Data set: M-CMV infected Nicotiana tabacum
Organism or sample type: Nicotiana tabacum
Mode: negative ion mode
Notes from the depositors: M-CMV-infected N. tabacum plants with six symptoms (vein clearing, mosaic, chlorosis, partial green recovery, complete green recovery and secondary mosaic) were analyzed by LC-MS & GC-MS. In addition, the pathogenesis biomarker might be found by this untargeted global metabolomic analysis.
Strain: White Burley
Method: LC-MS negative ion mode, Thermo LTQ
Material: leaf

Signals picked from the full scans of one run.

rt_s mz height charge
6 156.3 1.1e3 -
7 96.1 1.0e3 -
10 88.2 2.2e3 -
20 228.2 7.1e2 -
25 88.1 1.7e3 -
26 228.9 1.2e3 -
33 405.0 2.4e3 1
34 382.0 5.0e3 -
34 596.9 1.9e3 -
34 80.4 7.3e2 -
34 391.1 4.5e3 -
34 409.1 3.9e3 -
34 638.3 2.7e3 1
34 427.2 2.4e3 -
34 85.0 1.5e3 -
34 219.0 1.5e3 -
35 407.8 2.0e3 -
36 294.8 4.0e3 -
36 159.1 2.8e3 -
36 359.2 7.8e2 -
36 552.7 3.5e3 -
36 318.9 2.2e3 -
37 88.2 5.9e3 -
37 261.2 1.4e3 -
37 431.0 6.0e3 -
37 304.1 6.2e3 -
37 385.0 5.8e3 -
37 405.1 5.7e3 -
37 479.9 5.6e3 -
37 423.0 5.3e3 -
37 151.0 5.2e3 -
37 482.0 4.7e3 -
37 204.0 4.0e3 -
37 478.8 3.9e3 -
37 394.0 3.8e3 -
37 241.1 3.8e3 -
37 427.1 2.8e3 -
38 442.8 6.2e3 -
38 515.1 5.9e3 -
38 550.9 5.3e3 -
38 257.0 5.2e3 -
38 752.8 5.1e3 -
38 623.8 5.0e3 -
38 840.2 4.8e3 -
38 523.9 4.8e3 -
38 379.0 4.7e3 -
38 699.9 4.7e3 -
38 652.1 4.7e3 -
38 714.7 4.6e3 -
38 536.6 4.5e3 -
38 674.8 4.5e3 -
38 596.9 4.3e3 -
38 314.9 4.3e3 -
38 694.8 4.2e3 -
38 722.9 4.2e3 -
38 317.2 4.1e3 -
38 460.0 4.1e3 -
38 683.0 4.1e3 -
38 471.9 4.1e3 -
38 816.4 4.0e3 -
38 205.1 4.0e3 -
38 521.9 4.0e3 -
38 320.9 3.9e3 -
38 547.0 3.8e3 -
38 638.0 3.8e3 -
38 833.9 3.7e3 -
38 297.0 3.7e3 -
38 997.4 3.7e3 -
38 481.0 3.7e3 -
38 632.0 3.6e3 -
38 459.1 3.5e3 -
38 658.9 3.5e3 -
38 302.1 3.4e3 -
38 586.0 3.4e3 -
38 829.7 3.4e3 -
38 293.9 3.3e3 -
38 496.9 3.0e3 -
38 886.8 3.0e3 -
38 525.8 2.9e3 -
38 732.9 6.1e3 -
38 450.9 5.8e3 -
38 687.7 5.8e3 -
38 311.9 5.4e3 -
38 678.8 5.4e3 -
38 460.8 5.3e3 -
38 541.8 5.2e3 -
38 615.8 5.1e3 -
38 549.9 5.0e3 -
38 573.1 5.0e3 -
38 484.9 5.0e3 -
38 624.8 4.8e3 -
38 677.7 4.7e3 -
38 660.0 4.7e3 -
38 888.7 4.6e3 -
38 765.7 4.6e3 -
38 685.7 4.6e3 -
38 692.8 4.5e3 -
38 498.7 4.5e3 -
38 691.6 4.5e3 -
38 376.9 4.4e3 -
38 599.0 4.3e3 -
38 772.4 4.3e3 -
38 472.8 4.3e3 -
38 657.8 4.3e3 -
38 649.7 4.2e3 -
38 584.9 4.2e3 -
38 522.8 4.1e3 -
38 579.0 4.1e3 -
38 540.6 4.0e3 -
38 473.8 4.0e3 -
38 398.0 3.9e3 -
38 696.8 3.9e3 -
38 670.9 3.9e3 1
38 625.8 3.8e3 -
38 862.5 3.8e3 -
38 506.9 3.8e3 -
38 672.9 3.7e3 -
38 794.7 3.7e3 -
38 877.1 3.5e3 -
38 915.6 3.5e3 -
38 804.9 3.5e3 -
38 570.9 3.4e3 -
38 608.9 3.3e3 -
38 825.8 3.3e3 -
38 627.2 3.2e3 -
38 618.9 3.2e3 -
38 347.9 3.2e3 -
38 656.6 3.2e3 -
38 375.9 2.9e3 -
38 764.0 2.9e3 -
38 876.0 2.9e3 -
38 846.0 2.8e3 -
38 622.0 2.7e3 -
38 507.8 2.6e3 -
38 350.0 2.4e3 -
39 176.0 6.1e3 -
39 679.8 6.0e3 -
39 575.8 5.3e3 -
39 743.9 5.3e3 -
39 767.9 5.3e3 -
39 561.8 5.1e3 -
39 650.7 4.9e3 -
39 440.9 4.9e3 -
39 839.2 4.9e3 -
39 684.5 4.7e3 -
39 539.7 4.6e3 -
39 652.9 4.5e3 -
39 610.0 4.4e3 -
39 707.9 4.2e3 -
39 643.0 4.0e3 -
39 827.6 4.0e3 1
39 674.0 3.9e3 -
39 727.5 3.9e3 -
39 576.9 3.8e3 -
39 938.8 3.7e3 -
39 759.9 3.7e3 -
39 447.8 3.5e3 -
39 856.6 3.2e3 -
39 648.5 3.2e3 -
39 646.9 3.2e3 -
39 968.2 2.6e3 -
39 936.8 2.6e3 -
39 871.5 6.0e3 -
39 600.4 6.0e3 -
39 802.8 5.8e3 -
39 130.1 5.6e3 -
39 741.6 5.6e3 -
39 903.9 5.3e3 -
39 700.9 4.6e3 -
39 813.8 3.7e3 -
39 723.8 3.6e3 -
39 842.8 3.5e3 -
39 971.4 3.4e3 -
39 836.7 3.3e3 -
39 745.6 3.3e3 -
39 663.3 3.2e3 -
39 969.2 3.1e3 -
39 923.2 2.8e3 -
39 831.9 2.6e3 -
39 930.6 2.5e3 -
39 688.8 6.0e3 -
39 686.8 5.9e3 -
39 789.6 5.8e3 -
39 808.8 5.7e3 1
39 879.6 4.9e3 1
39 844.3 4.9e3 -
39 575.0 4.7e3 -
39 340.1 4.6e3 -
39 906.6 4.5e3 -
39 751.7 4.3e3 -
39 774.5 4.2e3 1
39 783.0 4.1e3 1
39 534.6 4.1e3 -
39 852.5 4.0e3 -
39 807.7 4.0e3 -
39 973.7 3.9e3 1
39 719.7 3.5e3 -
39 620.5 3.4e3 -
39 218.1 3.4e3 -
39 632.8 3.3e3 -
39 551.8 3.2e3 -
39 945.8 3.1e3 -
39 843.3 3.1e3 -
39 560.8 2.7e3 -
39 846.5 2.4e3 -
39 960.4 1.9e3 -
40 689.7 6.1e3 -
40 323.1 5.6e3 -
40 450.0 5.3e3 -
40 833.0 5.2e3 -
40 152.1 5.2e3 -
40 587.8 4.8e3 -
40 586.9 4.5e3 -
40 811.2 4.2e3 1
40 749.6 4.0e3 -
40 734.7 4.0e3 -
40 547.9 3.6e3 -
40 754.7 3.6e3 -
40 588.9 3.5e3 -
40 532.8 3.2e3 -
40 657.3 2.8e3 -
40 812.8 2.8e3 -
40 748.2 2.5e3 -
40 595.1 5.7e3 -
40 470.0 5.5e3 -
40 318.0 5.0e3 -
40 711.9 4.3e3 -
40 823.0 4.0e3 -
40 471.1 4.0e3 -
40 755.9 3.9e3 -
40 966.3 3.8e3 -
40 951.9 3.6e3 -
40 821.7 3.6e3 -
40 509.0 3.5e3 -
40 572.0 3.4e3 -
40 280.0 3.3e3 -
40 329.2 3.3e3 -
40 935.8 3.2e3 -
40 864.0 3.1e3 -
40 592.9 3.1e3 -
40 535.0 3.0e3 -
40 949.8 2.9e3 -
40 533.8 2.7e3 -
40 927.8 2.7e3 -
40 975.7 2.6e3 -
40 986.1 2.5e3 -
40 938.0 2.0e3 -
41 835.7 4.9e3 -
41 790.4 4.9e3 -
41 442.0 4.8e3 -
41 696.1 4.7e3 -
41 596.0 4.5e3 -
41 797.7 4.4e3 -
41 925.6 4.0e3 -
41 695.2 3.9e3 -
41 781.2 3.6e3 -
41 391.9 3.1e3 -
41 594.3 3.0e3 -
41 859.0 2.8e3 -
41 847.0 2.7e3 -
41 291.2 2.4e3 -
41 394.2 6.0e3 -
41 342.2 5.7e3 -
41 116.2 5.6e3 -
41 961.3 5.3e3 1
41 183.2 5.2e3 -
41 308.0 4.9e3 -
41 325.9 4.7e3 -
41 618.4 4.4e3 -
41 528.0 4.0e3 -
41 579.2 3.7e3 -
41 85.0 3.5e3 -
41 417.0 3.5e3 -
41 94.0 3.4e3 -
41 580.9 3.0e3 -
41 419.1 2.8e3 -
41 604.1 2.6e3 -
41 521.0 2.4e3 -
41 457.0 2.4e3 -
41 170.2 2.3e3 -
41 641.2 2.3e3 -
41 553.9 2.3e3 -
41 182.2 2.1e3 -
41 451.9 1.5e3 -
41 389.0 6.0e3 -
41 426.0 5.5e3 -
41 476.2 4.8e3 -
41 241.1 4.7e3 -
41 427.0 4.6e3 -
41 111.0 4.3e3 -
41 217.0 4.2e3 -
41 591.0 3.7e3 -
41 307.2 3.6e3 -
41 351.0 3.2e3 -
41 390.0 2.9e3 -
41 613.9 2.8e3 -
41 358.3 2.7e3 -
41 475.1 2.7e3 -
41 639.1 2.0e3 -
41 577.5 1.6e3 -
42 569.1 4.0e3 -
42 469.1 3.3e3 -
42 80.2 2.1e3 -
42 490.0 1.5e3 -
42 228.1 4.1e3 -
42 311.1 4.0e3 -
42 315.0 3.9e3 -
42 199.1 3.5e3 -
42 265.1 3.3e3 -
42 362.2 3.1e3 -
42 81.1 2.7e3 -
42 274.3 2.6e3 -
42 204.0 2.5e3 -
42 590.3 2.4e3 -
42 443.9 2.1e3 -
42 139.0 1.9e3 -
42 607.1 1.8e3 -
42 489.2 1.5e3 -
42 585.1 1.5e3 -
43 321.1 3.9e3 -
43 234.9 3.1e3 -
43 503.1 2.9e3 -
43 236.8 2.8e3 -
43 214.2 2.5e3 -
43 466.1 2.4e3 -
43 605.0 1.8e3 -
43 648.1 1.7e3 -
43 314.3 1.5e3 -
43 467.1 1.3e3 -
43 440.8 1.2e3 -
43 154.1 6.0e3 -
43 256.4 5.6e3 -
43 363.0 4.5e3 -
43 379.1 4.5e3 -
43 203.0 3.6e3 -
43 422.0 3.0e3 -
43 481.8 2.9e3 -
43 216.2 2.7e3 -
43 445.9 2.6e3 -
43 298.1 2.3e3 -
43 419.9 2.1e3 -
43 303.2 2.0e3 -
43 313.0 1.8e3 -
43 603.2 1.8e3 -
43 200.2 1.7e3 -
43 546.0 1.7e3 -
43 525.0 1.6e3 -
43 196.1 1.6e3 -
43 516.9 1.4e3 -
43 501.1 1.4e3 -
43 630.0 1.1e3 -
43 651.2 1.0e3 -
44 354.2 5.4e3 -
44 393.1 5.1e3 -
44 212.0 5.1e3 -
44 297.0 3.6e3 -
44 294.9 3.0e3 -
44 353.0 3.0e3 -
44 300.2 2.6e3 -
44 244.1 2.3e3 -
44 272.9 2.2e3 -
44 564.2 2.0e3 -
44 325.0 2.0e3 -
44 598.8 1.9e3 -
44 502.0 1.7e3 -
44 580.2 1.7e3 -
44 633.1 1.7e3 -
44 444.9 1.7e3 -
44 257.9 1.5e3 -
44 589.2 1.4e3 -
44 465.0 1.4e3 -
44 483.1 1.2e3 -
44 642.2 9.2e2 -
44 189.1 5.0e3 -
44 172.1 2.8e3 -
44 109.0 2.5e3 -
44 478.9 2.3e3 -
44 338.2 2.1e3 -
44 293.0 2.0e3 -
44 642.8 1.3e3 -
45 536.9 4.2e3 1
45 476.6 3.1e3 -
45 495.2 1.9e3 -
45 498.8 1.7e3 -
45 663.1 1.3e3 -
45 631.0 1.2e3 -
45 770.3 1.2e3 -
45 809.2 1.0e3 -
45 176.9 6.0e3 -
45 478.1 5.0e3 1
45 831.1 4.1e3 -
45 536.2 3.0e3 1
45 640.1 2.6e3 -
45 869.4 2.4e3 -
45 576.9 2.3e3 -
45 518.3 2.2e3 -
45 636.7 2.1e3 -
45 555.0 2.0e3 -
45 330.3 1.9e3 -
45 459.2 1.8e3 -
